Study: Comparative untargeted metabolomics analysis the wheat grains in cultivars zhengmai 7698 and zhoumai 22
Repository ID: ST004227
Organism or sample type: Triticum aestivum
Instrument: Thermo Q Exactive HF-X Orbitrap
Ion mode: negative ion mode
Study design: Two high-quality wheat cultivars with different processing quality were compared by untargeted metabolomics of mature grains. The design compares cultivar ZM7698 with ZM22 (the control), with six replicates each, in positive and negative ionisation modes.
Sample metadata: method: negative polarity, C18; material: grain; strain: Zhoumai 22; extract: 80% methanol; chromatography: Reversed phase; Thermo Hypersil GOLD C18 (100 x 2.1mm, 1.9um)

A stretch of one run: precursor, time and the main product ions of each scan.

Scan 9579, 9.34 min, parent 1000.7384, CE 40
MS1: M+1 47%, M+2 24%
78.9583=13%;
118.0977=9%;
216.0195=100%;
279.2330=91%;
300.8829=10%;
300.9854=26%;
491.1133=11%;
530.4310=10%;
546.8253=10%;
1000.7386=56%

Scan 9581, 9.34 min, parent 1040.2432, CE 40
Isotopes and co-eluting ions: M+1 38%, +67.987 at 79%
300.9124=19%;
300.9788=100%;
301.0276=25%;
384.0700=19%;
387.8572=19%;
520.2625=23%;
711.3445=20%;
853.7584=21%

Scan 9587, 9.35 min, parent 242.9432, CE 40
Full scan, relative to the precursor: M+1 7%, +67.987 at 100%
118.9651=14%;
146.9602=74%;
174.9553=100%

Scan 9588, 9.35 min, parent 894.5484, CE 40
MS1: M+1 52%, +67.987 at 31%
112.9855=46%;
141.8185=13%;
260.7673=13%;
300.9922=100%;
336.1768=15%;
360.1061=13%;
629.3981=16%;
710.5604=25%;
710.6889=15%

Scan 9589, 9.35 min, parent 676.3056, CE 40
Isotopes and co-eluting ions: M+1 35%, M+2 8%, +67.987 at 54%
73.9618=14%;
112.9845=100%;
167.1961=15%;
176.9561=18%;
180.9733=18%;
300.9704=61%;
301.0117=38%;
314.7627=16%;
422.8456=19%

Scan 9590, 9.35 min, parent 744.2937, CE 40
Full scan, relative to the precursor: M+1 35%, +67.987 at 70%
112.9852=52%;
255.2361=46%;
281.2529=100%;
300.9727=100%;
301.0158=52%;
680.9778=26%;
710.3737=51%

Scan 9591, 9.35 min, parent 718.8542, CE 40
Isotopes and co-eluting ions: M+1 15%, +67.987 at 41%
79.9680=9%;
108.0691=10%;
118.8469=9%;
216.2017=100%;
282.7048=9%;
300.9752=20%;
301.0109=14%;
417.3289=10%;
476.7920=10%

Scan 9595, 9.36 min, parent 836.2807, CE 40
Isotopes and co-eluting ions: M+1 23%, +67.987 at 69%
112.9850=22%;
301.0071=100%;
482.1596=22%;
506.9328=24%;
710.1627=34%

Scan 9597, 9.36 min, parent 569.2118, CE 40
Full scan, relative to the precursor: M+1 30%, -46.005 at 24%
78.9579=43%;
112.9858=7%;
152.9950=100%;
179.7988=5%;
220.9852=11%;
300.9658=7%;
301.0077=18%;
433.2377=37%;
455.2249=12%;
501.2289=13%

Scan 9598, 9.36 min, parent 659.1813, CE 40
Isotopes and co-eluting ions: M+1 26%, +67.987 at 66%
51.0185=13%;
78.9586=47%;
93.1171=14%;
152.9946=88%;
210.9129=16%;
259.9211=15%;
260.9791=16%;
300.9836=100%;
425.9162=14%;
525.3505=16%

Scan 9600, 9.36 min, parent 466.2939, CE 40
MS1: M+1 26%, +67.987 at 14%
78.9584=11%;
210.0561=9%;
241.2204=12%;
255.2329=100%;
300.9673=8%;
301.0092=13%;
466.2990=38%

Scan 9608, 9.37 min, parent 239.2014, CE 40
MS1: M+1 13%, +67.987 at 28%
74.9895=5%;
91.0209=5%;
102.9557=27%;
218.9862=4%;
223.0281=87%;
239.2015=100%

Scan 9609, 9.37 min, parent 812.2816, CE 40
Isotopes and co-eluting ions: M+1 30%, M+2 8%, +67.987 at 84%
112.9855=18%;
159.1463=11%;
214.8000=100%;
249.8570=9%;
301.0021=24%;
339.0106=9%

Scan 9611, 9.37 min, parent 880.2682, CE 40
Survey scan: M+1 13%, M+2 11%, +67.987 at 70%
112.9852=18%;
300.9969=100%;
397.1676=11%;
630.5818=12%;
710.0294=16%;
710.1542=17%

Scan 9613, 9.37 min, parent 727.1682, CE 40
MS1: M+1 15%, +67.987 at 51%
152.9967=30%;
300.9731=100%;
301.0162=44%;
333.2106=14%;
358.8206=16%;
426.9214=20%;
511.5899=15%;
710.2043=44%

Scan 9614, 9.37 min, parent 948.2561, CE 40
181.9015=26%;
255.2370=55%;
300.1394=24%;
300.9995=100%;
336.1963=23%;
423.7463=21%;
466.6693=21%;
533.3494=22%;
626.5642=25%;
715.5678=24%

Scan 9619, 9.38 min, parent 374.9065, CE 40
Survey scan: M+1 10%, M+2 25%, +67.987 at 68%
96.8882=4%;
102.9557=100%;
112.9848=22%;
170.9456=16%;
238.9314=22%;
250.1278=4%;
300.9718=21%;
301.0160=16%;
307.1922=6%;
314.9880=6%

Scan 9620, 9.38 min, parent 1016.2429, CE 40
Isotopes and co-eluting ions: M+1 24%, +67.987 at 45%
167.9276=15%;
172.1825=16%;
300.9802=100%;
301.0219=30%;
710.1442=38%

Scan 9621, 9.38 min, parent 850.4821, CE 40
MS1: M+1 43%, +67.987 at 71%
59.0805=12%;
218.0672=13%;
300.9914=100%;
710.1602=29%;
752.2880=16%

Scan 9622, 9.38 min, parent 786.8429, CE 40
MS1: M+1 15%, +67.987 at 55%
126.9198=27%;
134.0380=25%;
268.7945=26%;
300.9970=100%;
380.2523=25%;
406.7115=26%;
453.3314=25%;
693.0359=34%

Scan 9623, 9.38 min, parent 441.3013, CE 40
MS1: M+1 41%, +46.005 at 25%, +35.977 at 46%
109.0648=71%;
146.9625=22%;
174.9551=35%;
236.9504=19%;
287.2428=30%;
300.9658=14%;
301.0082=33%;
304.9194=30%;
397.3160=17%;
441.3037=100%

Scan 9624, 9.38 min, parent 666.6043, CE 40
99.9254=17%;
184.0397=54%;
224.0357=13%;
300.9974=100%;
306.8906=12%;
323.3344=19%;
369.3425=24%;
596.8146=11%;
666.6052=86%

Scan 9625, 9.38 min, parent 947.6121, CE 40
300.9919=100%;
301.0492=19%;
328.7662=20%;
353.3208=20%;
405.6545=22%;
682.2934=21%

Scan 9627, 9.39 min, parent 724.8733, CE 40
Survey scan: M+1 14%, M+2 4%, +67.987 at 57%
55.9283=11%;
112.9853=33%;
248.9632=20%;
255.2346=30%;
300.9841=100%;
316.9485=20%;
329.2047=14%;
520.2679=18%;
710.4352=28%

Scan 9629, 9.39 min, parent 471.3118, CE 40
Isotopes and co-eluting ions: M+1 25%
109.0569=6%;
109.0648=44%;
112.9855=5%;
213.9010=49%;
300.9818=12%;
355.3017=23%;
383.3402=11%;
409.3205=6%;
427.3257=34%;
471.3119=100%

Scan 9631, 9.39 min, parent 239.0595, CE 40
74.9896=6%;
91.0209=8%;
102.9556=37%;
223.0279=100%

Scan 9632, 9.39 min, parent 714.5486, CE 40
78.9578=12%;
140.0108=5%;
255.2332=47%;
279.2331=100%;
300.9731=5%

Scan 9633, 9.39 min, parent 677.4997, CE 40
112.9855=100%;
207.1475=36%;
208.1471=38%;
220.2392=37%;
300.9770=81%;
301.0174=58%;
350.8089=40%;
602.5712=39%

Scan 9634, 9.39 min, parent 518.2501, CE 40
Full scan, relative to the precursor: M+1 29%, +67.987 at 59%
78.9579=58%;
96.9690=8%;
152.9951=100%;
255.2357=9%;
262.0126=9%;
282.2556=10%;
300.9772=26%;
301.0186=7%;
431.2220=6%;
518.2502=93%

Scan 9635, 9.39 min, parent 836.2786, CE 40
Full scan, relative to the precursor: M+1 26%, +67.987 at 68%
64.9015=9%;
157.1626=10%;
215.1080=100%;
215.1342=25%;
238.8053=11%;
300.9905=38%;
595.8453=11%

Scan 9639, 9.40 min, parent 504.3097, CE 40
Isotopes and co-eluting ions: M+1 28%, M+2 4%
78.9579=14%;
224.0693=9%;
279.2330=100%;
504.3101=52%

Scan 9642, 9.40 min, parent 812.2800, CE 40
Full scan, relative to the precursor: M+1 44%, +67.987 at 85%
112.9854=52%;
140.1539=51%;
196.9308=47%;
249.0452=46%;
288.1151=51%;
300.9825=100%

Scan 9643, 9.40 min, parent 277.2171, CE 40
146.0820=2%;
147.0805=7%;
191.0732=4%;
192.9907=4%;
214.0890=26%;
228.9906=3%;
233.1647=2%;
233.1907=16%;
256.9867=4%;
277.2212=100%

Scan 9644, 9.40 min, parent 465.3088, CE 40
74.0235=31%;
116.0504=23%;
142.0663=10%;
163.0610=9%;
203.0817=33%;
255.2327=100%;
300.9878=49%;
323.1724=13%;
337.1895=27%;
351.2022=14%

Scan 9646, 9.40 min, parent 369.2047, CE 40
136.9327=7%;
146.9616=7%;
164.9268=20%;
174.9577=17%;
216.0000=16%;
216.0263=25%;
257.2314=17%;
301.0049=10%;
301.2175=100%;
328.9942=8%

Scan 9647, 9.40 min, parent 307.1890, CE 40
102.9556=100%;
112.9844=11%;
170.9432=9%;
215.9935=6%;
216.0012=6%;
238.9347=4%;
239.2014=52%;
266.9911=6%;
286.9984=5%;
307.1888=27%

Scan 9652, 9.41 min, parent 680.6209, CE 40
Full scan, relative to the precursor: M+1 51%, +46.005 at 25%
62.8965=5%;
79.1095=5%;
177.9825=5%;
253.2219=7%;
301.0055=25%;
337.3486=31%;
383.3583=16%;
426.4041=7%;
546.8585=6%;
680.6206=100%

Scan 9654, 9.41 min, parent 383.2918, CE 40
110.9747=100%;
150.9544=17%;
178.9492=22%;
178.9648=41%;
217.9691=50%;
254.2514=13%;
282.2502=25%;
322.9967=12%;
337.3457=31%;
338.2750=22%

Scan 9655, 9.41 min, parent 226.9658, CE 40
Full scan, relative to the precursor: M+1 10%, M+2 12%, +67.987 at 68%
86.9934=9%;
102.9875=12%;
114.9877=18%;
130.9826=75%;
142.9930=10%;
158.9776=100%;
162.9989=11%;
178.9943=10%;
181.0735=8%;
216.7598=18%

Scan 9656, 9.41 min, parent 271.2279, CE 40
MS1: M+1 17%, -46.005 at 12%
186.9998=3%;
202.9945=3%;
204.9896=4%;
216.2470=14%;
223.0004=3%;
223.2089=4%;
225.2220=46%;
230.9884=3%;
250.9965=6%;
271.2280=100%

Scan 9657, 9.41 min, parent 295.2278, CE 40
98.9557=7%;
114.9875=15%;
130.9826=48%;
158.9777=100%;
214.1180=11%;
214.1441=35%;
226.9690=18%;
227.2022=13%;
274.9979=6%;
277.2206=7%

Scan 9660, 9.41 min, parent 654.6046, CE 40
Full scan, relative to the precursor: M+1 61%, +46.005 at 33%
152.9960=23%;
216.0334=33%;
216.0590=100%;
248.7455=14%;
300.9817=24%;
309.3199=24%;
321.1936=16%;
341.8877=14%;
519.3842=14%;
654.6063=91%

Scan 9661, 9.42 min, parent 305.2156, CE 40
79.9562=44%;
118.9665=10%;
146.9604=55%;
174.9555=74%;
214.1971=5%;
214.2222=40%;
264.9939=10%;
284.9977=5%;
300.9843=11%;
305.2155=100%

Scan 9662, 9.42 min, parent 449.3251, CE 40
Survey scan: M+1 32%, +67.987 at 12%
174.9566=4%;
301.0045=10%;
335.3320=24%;
381.3377=100%;
389.0052=4%;
449.3237=30%

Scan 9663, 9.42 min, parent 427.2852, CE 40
86.9860=24%;
109.0659=31%;
112.9846=100%;
154.9728=33%;
216.2491=73%;
222.9607=69%;
290.9529=30%;
300.9787=16%;
383.2953=47%;
427.2912=71%

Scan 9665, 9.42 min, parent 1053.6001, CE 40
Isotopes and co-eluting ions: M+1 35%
130.9577=20%;
300.9773=100%;
363.3717=22%;
376.7872=20%;
604.0501=24%;
710.7987=29%

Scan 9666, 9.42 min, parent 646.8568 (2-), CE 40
102.9552=16%;
125.0955=37%;
152.9945=32%;
187.0967=26%;
201.2655=14%;
300.9771=100%;
309.2610=14%;
710.2552=24%;
710.3760=17%;
1029.1962=15%

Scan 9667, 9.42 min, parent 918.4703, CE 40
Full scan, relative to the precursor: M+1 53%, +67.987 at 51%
65.9714=15%;
221.0412=17%;
300.9607=35%;
301.0021=100%;
710.4714=25%

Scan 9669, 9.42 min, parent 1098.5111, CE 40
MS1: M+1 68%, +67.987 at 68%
112.9853=30%;
121.9079=27%;
300.9664=100%;
301.0278=68%;
481.7375=27%;
771.5840=26%

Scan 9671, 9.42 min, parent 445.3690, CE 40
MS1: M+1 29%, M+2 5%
81.0334=22%;
123.0440=72%;
445.3687=100%

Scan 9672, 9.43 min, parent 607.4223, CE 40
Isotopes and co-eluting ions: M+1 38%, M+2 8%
129.8635=41%;
197.1289=44%;
205.7890=44%;
269.2153=38%;
300.0890=40%;
300.9768=100%;
553.9461=50%

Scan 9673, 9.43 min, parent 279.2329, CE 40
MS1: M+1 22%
190.9949=1%;
211.0014=1%;
213.9408=2%;
213.9674=4%;
218.9892=1%;
238.9973=1%;
259.0042=1%;
279.2331=100%

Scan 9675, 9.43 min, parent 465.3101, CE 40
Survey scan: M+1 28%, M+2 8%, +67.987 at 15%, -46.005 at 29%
74.0240=24%;
116.0505=18%;
163.0613=9%;
203.0823=28%;
205.1620=11%;
214.2576=16%;
255.2332=100%;
301.0034=21%;
318.2462=10%;
337.1880=23%

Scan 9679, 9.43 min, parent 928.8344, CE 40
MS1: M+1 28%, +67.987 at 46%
75.2838=12%;
119.2113=11%;
215.6655=11%;
300.9617=24%;
301.0038=100%;
710.6981=30%

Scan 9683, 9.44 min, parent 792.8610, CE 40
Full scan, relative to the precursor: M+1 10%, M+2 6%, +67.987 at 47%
105.1408=69%;
191.9478=73%;
300.9737=100%;
301.0070=92%;
409.3317=78%

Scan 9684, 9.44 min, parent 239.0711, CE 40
74.9899=1%;
91.0211=2%;
102.9557=15%;
112.9856=1%;
190.9945=1%;
218.9888=2%;
223.0280=30%;
224.0480=2%;
239.0712=100%

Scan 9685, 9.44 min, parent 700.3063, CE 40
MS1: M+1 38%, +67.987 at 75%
112.9847=18%;
169.8866=10%;
211.0911=14%;
215.9029=15%;
215.9280=100%;
300.9754=16%;
308.2674=12%

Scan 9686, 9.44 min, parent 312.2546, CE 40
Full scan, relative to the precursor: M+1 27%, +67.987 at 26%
74.0235=86%;
146.9622=9%;
174.9555=13%;
175.9587=16%;
268.2678=7%;
300.9996=17%;
312.2553=100%

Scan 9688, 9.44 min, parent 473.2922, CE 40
105.0344=12%;
111.0450=17%;
133.0302=39%;
134.0376=15%;
160.0157=42%;
175.0396=100%;
297.2475=13%;
300.9811=54%;
455.3225=24%;
458.3484=30%

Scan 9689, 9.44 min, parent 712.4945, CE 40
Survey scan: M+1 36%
86.8628=22%;
159.1478=34%;
255.2360=100%;
279.2363=56%;
300.9761=100%;
301.0177=53%;
471.5364=25%;
511.0126=24%;
712.5006=57%

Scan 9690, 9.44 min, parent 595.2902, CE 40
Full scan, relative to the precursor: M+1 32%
78.9584=26%;
112.9853=14%;
152.9971=48%;
215.2273=94%;
215.2531=37%;
233.1624=12%;
241.0143=23%;
279.2380=47%;
300.9759=32%;
595.2886=100%

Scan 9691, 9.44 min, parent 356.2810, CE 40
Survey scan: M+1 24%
74.0236=94%;
112.9854=12%;
215.2020=19%;
215.2406=46%;
266.2505=12%;
294.2475=21%;
300.9900=20%;
310.1933=12%;
312.2552=76%;
356.2805=100%

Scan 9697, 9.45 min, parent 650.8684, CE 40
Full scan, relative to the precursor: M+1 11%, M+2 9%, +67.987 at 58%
58.9398=14%;
95.1211=14%;
174.9579=33%;
242.9454=15%;
300.9627=34%;
301.0047=100%;
408.3116=14%;
424.4546=18%;
591.8063=16%

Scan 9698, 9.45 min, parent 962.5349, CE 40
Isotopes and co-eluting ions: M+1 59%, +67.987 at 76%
85.8868=6%;
88.9071=6%;
144.1595=7%;
159.1544=7%;
213.7600=14%;
213.7847=100%;
292.1795=7%;
300.9982=30%;
819.2383=7%

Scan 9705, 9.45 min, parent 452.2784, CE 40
78.9579=46%;
112.9845=29%;
152.9951=10%;
171.0057=14%;
180.9746=6%;
196.0399=9%;
216.9000=19%;
248.9643=8%;
255.2329=99%;
452.2786=100%

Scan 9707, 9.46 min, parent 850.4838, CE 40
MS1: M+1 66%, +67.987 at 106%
131.1359=14%;
164.8888=13%;
300.9604=17%;
301.0013=100%;
477.3596=17%;
575.0527=16%;
598.6066=15%;
710.0012=21%;
710.1171=22%

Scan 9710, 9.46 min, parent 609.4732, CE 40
61.9417=13%;
101.8928=16%;
112.9856=31%;
301.0022=100%;
313.2398=97%;
396.3455=14%;
609.4794=69%

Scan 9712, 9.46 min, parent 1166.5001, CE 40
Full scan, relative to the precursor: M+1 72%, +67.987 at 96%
89.8748=18%;
195.1873=20%;
300.9759=100%;
301.0174=40%;
710.8705=41%

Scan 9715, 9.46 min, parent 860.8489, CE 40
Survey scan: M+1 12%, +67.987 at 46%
78.9584=76%;
279.2360=40%;
300.9671=59%;
301.0090=100%;
424.1389=29%;
520.6929=32%

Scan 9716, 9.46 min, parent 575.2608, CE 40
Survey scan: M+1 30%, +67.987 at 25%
104.0871=8%;
152.9965=34%;
211.9055=9%;
214.0138=37%;
214.0398=88%;
279.2336=96%;
300.9745=25%;
301.0157=18%;
388.7930=9%;
507.2738=100%

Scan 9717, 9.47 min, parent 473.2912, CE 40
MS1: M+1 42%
105.0337=6%;
133.0286=23%;
134.0372=11%;
160.0155=33%;
161.0247=7%;
175.0392=73%;
297.2451=6%;
300.9844=31%;
458.3472=12%;
473.2969=100%

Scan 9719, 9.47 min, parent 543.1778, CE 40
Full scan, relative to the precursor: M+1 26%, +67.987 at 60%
112.9859=21%;
146.9620=21%;
174.9555=42%;
221.1189=10%;
225.2221=42%;
271.2280=100%;
301.0017=30%;
339.2153=87%;
407.1750=98%;
475.1803=8%

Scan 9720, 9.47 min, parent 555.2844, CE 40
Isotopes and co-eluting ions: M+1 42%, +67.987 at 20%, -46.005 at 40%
80.9639=25%;
94.9804=4%;
152.9863=3%;
164.9864=6%;
225.0105=10%;
300.9955=19%;
417.8952=3%;
485.7141=3%;
511.4344=4%;
555.2845=100%

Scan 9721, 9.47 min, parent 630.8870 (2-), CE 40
154.3580=9%;
159.1062=9%;
171.1019=58%;
214.0222=100%;
214.0475=24%;
255.5769=9%;
279.2319=28%;
300.9863=35%;
393.7489=10%;
876.8270=8%

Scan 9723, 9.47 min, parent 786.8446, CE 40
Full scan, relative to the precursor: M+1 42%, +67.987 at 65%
183.1740=10%;
183.2004=10%;
220.9982=11%;
265.9696=12%;
269.8730=11%;
300.9999=100%;
362.3335=11%;
711.2448=34%

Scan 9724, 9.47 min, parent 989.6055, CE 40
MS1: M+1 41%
300.9663=100%;
301.0253=56%;
329.2371=53%;
439.1329=34%;
472.2606=30%;
711.1895=28%

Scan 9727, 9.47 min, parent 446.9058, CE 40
81.0334=34%;
82.0368=8%;
123.0441=100%;
124.0475=32%;
146.9603=13%;
174.9554=34%;
242.9433=14%;
279.2326=7%

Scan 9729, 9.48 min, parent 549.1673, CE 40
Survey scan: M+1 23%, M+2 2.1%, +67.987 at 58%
112.9845=100%;
180.9727=9%;
213.9743=22%;
248.9646=6%;
277.2174=39%;
300.9876=5%;
345.2048=63%;
413.1927=7%

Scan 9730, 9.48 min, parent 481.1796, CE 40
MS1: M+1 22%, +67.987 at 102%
112.9846=87%;
180.9725=8%;
255.2327=29%;
256.2366=53%;
277.2174=68%;
345.2050=100%

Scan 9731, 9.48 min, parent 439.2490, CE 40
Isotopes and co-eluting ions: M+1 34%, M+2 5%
137.0246=3%;
138.0327=3%;
165.0181=6%;
166.0262=5%;
191.0341=7%;
192.0423=33%;
220.0378=6%;
300.9781=4%;
411.2548=4%;
439.2490=100%

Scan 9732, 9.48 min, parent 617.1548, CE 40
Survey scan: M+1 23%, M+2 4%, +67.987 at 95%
112.9844=100%;
166.8917=11%;
180.9742=15%;
244.9473=12%;
248.9620=17%;
270.8740=13%;
277.2200=29%;
300.9893=76%;
345.2105=57%;
570.2554=12%

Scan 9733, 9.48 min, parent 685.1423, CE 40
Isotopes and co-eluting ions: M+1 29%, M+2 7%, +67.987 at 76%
59.0131=30%;
73.9939=14%;
98.8596=16%;
112.9858=71%;
159.1317=17%;
248.9651=20%;
279.2368=71%;
300.9779=100%;
345.2103=31%

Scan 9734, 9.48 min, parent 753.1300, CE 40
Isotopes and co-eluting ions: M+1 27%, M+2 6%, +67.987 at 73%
112.9850=49%;
125.9684=28%;
130.1208=23%;
248.9632=23%;
299.1090=26%;
300.9887=100%

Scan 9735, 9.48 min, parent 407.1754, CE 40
118.9655=5%;
146.9620=2%;
160.9761=9%;
225.2224=12%;
271.2281=29%;
277.2166=4%;
339.2157=19%;
359.1523=4%;
379.1806=4%;
407.1755=100%

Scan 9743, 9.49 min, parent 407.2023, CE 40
118.9650=23%;
146.9622=11%;
160.9762=39%;
225.2224=48%;
271.2281=100%;
277.2219=11%;
301.0013=15%;
339.2160=75%;
359.1542=21%;
379.1860=11%

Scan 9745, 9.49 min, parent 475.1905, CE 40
118.9662=7%;
146.9602=26%;
160.9778=7%;
174.9553=35%;
225.2221=36%;
271.2281=87%;
279.2336=18%;
301.0096=9%;
339.2154=67%;
407.1753=100%

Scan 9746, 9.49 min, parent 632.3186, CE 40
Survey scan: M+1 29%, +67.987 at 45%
108.1372=30%;
111.1484=35%;
112.9854=94%;
125.0451=41%;
130.0680=33%;
300.9357=36%;
300.9995=100%;
431.4423=36%;
485.2729=40%

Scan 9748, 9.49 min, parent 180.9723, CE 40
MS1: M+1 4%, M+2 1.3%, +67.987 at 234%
112.9845=100%

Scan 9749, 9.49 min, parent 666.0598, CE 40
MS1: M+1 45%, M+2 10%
129.8698=8%;
184.0419=20%;
300.9904=38%;
405.9560=10%;
438.1214=9%;
455.3564=9%;
487.2787=8%;
666.0598=100%

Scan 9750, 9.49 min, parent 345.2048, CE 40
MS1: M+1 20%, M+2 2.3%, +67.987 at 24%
277.2175=100%;
345.2050=60%

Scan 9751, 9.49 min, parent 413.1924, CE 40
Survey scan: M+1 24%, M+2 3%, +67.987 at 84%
112.9845=66%;
217.9693=4%;
277.2174=75%;
345.2049=100%

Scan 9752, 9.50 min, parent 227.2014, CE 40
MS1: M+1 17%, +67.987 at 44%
102.9883=1%;
114.9887=1%;
130.9827=3%;
142.9930=1%;
158.9776=4%;
162.9993=1%;
178.9933=1%;
206.9897=1%;
216.2438=2%;
227.2013=100%

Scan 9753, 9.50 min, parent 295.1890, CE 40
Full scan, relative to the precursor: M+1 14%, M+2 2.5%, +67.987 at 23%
130.9827=7%;
158.9776=12%;
227.2015=100%;
295.1933=49%

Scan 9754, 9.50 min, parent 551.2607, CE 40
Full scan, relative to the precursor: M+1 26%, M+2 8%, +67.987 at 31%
78.9584=5%;
112.9854=5%;
152.9949=12%;
255.2329=100%;
300.9935=7%;
483.2729=83%

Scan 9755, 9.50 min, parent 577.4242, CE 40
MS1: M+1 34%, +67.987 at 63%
277.2174=100%;
300.9840=8%;
577.4243=91%

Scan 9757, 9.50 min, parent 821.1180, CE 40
91.0280=23%;
195.1906=25%;
279.2342=45%;
300.9353=26%;
300.9940=100%;
330.3017=26%;
466.1073=30%

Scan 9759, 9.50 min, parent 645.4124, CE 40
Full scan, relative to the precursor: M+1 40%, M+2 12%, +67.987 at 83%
117.0503=11%;
214.8086=97%;
214.8350=43%;
277.2174=93%;
300.9776=23%;
335.9124=11%;
345.2050=100%;
454.6819=11%;
577.4240=49%;
632.5420=12%

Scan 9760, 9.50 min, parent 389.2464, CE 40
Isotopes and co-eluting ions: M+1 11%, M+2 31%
89.0234=63%;
152.9965=10%;
214.0214=100%;
216.9913=7%;
234.1753=6%;
253.2171=42%;
300.9727=13%;
301.0114=14%;
306.8111=7%

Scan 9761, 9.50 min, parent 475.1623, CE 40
78.9584=7%;
146.9601=23%;
174.9555=30%;
225.2219=28%;
271.2279=71%;
279.2325=22%;
300.9812=17%;
339.2145=53%;
359.1579=5%;
407.1754=100%

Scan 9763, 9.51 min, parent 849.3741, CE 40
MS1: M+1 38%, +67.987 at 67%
155.8430=52%;
277.2209=51%;
300.9724=100%;
301.0119=90%;
345.2097=53%;
533.9012=60%

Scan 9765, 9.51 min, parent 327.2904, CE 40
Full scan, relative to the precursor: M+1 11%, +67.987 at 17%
102.9485=4%;
116.9280=3%;
146.9392=4%;
190.9295=3%;
215.1344=11%;
215.1607=5%;
266.9902=2%;
300.9817=4%;
306.9851=2%;
327.2910=100%

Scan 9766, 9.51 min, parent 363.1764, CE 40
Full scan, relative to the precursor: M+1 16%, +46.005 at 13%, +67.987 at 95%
112.9845=46%;
114.9888=17%;
130.9824=42%;
158.9777=100%;
226.9659=37%;
227.2014=64%;
295.1893=69%;
300.9713=10%;
301.0111=12%;
302.9908=8%

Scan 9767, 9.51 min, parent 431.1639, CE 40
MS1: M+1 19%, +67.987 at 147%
112.9845=100%;
130.9836=15%;
158.9772=37%;
175.0621=13%;
226.9686=23%;
227.2019=87%;
255.2359=20%;
295.1895=91%;
300.9799=70%;
301.0220=11%

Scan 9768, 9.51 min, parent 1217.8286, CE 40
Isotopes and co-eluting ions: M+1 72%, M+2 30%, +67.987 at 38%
132.0123=17%;
143.0808=19%;
279.2312=57%;
300.8699=17%;
300.9178=24%;
300.9821=100%;
301.0414=33%;
501.8446=20%;
819.3190=23%;
978.7297=21%

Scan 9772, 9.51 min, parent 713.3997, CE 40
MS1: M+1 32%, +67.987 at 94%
80.9663=18%;
144.1577=17%;
255.2364=27%;
256.2411=21%;
277.2162=100%;
281.2503=19%;
301.0024=95%;
345.2039=95%;
577.4381=21%;
709.9847=36%

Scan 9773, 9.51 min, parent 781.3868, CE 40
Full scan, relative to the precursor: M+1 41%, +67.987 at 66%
56.0751=22%;
112.9855=40%;
246.0661=26%;
277.2213=72%;
301.0059=100%;
345.2108=75%;
711.0655=41%

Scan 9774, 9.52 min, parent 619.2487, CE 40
74.0136=8%;
84.9156=9%;
152.9975=10%;
167.2092=8%;
213.8399=100%;
213.8664=48%;
255.2367=29%;
301.0018=33%;
483.2827=33%;
546.0941=11%

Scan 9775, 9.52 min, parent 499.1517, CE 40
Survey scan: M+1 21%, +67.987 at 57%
112.9845=100%;
158.9801=16%;
180.9740=12%;
215.7464=33%;
226.9684=8%;
227.2017=39%;
294.9583=5%;
295.1893=52%;
300.9747=7%;
363.1813=8%

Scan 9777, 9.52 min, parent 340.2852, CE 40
102.0548=21%;
225.2216=6%;
226.2255=39%;
271.2294=5%;
272.2314=100%;
296.2961=9%

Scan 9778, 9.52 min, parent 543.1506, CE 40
78.9585=8%;
112.9856=14%;
118.9659=7%;
146.9599=30%;
174.9553=55%;
225.2256=22%;
271.2276=55%;
300.9908=30%;
339.2150=44%;
407.1747=100%

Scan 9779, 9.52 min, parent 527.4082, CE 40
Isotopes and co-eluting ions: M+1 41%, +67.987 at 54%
80.0660=6%;
158.9794=11%;
159.0154=7%;
227.2015=68%;
258.1295=7%;
267.2991=7%;
277.2174=67%;
301.0074=10%;
391.2047=23%;
527.4073=100%

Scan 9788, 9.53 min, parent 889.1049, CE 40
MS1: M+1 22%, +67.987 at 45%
300.9695=100%;
301.0120=78%;
568.7118=36%;
711.2128=62%

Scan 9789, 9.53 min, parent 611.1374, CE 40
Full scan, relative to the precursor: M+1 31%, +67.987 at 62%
61.9713=21%;
133.9163=24%;
135.9702=21%;
174.9576=61%;
271.2298=24%;
300.9656=41%;
301.0074=100%;
407.1824=77%

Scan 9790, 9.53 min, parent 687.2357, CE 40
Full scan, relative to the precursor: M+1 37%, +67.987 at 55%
78.9581=63%;
158.8483=37%;
255.2362=76%;
279.2371=100%;
280.2386=69%;
300.9774=75%;
301.0318=49%;
349.1093=40%;
483.2821=68%;
485.1408=38%

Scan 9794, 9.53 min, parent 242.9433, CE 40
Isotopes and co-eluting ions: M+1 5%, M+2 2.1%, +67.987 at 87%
118.9652=16%;
146.9602=73%;
174.9554=100%;
214.9417=8%

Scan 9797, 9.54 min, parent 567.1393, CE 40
112.9846=100%;
158.9797=45%;
226.9689=17%;
227.2016=44%;
281.2486=54%;
282.2520=68%;
295.1880=41%;
300.9808=29%;
431.1654=17%;
507.3286=67%

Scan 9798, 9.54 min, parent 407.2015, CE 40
118.9650=34%;
160.9760=61%;
214.7567=79%;
225.2221=45%;
271.2278=98%;
277.2205=22%;
300.9838=20%;
339.2133=100%;
359.1598=28%;
379.1850=17%

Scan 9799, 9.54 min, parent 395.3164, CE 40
102.9481=9%;
141.1279=3%;
146.9377=11%;
190.9277=12%;
195.1767=4%;
300.9693=8%;
301.0128=8%;
327.2912=30%;
349.3116=31%;
395.3189=100%
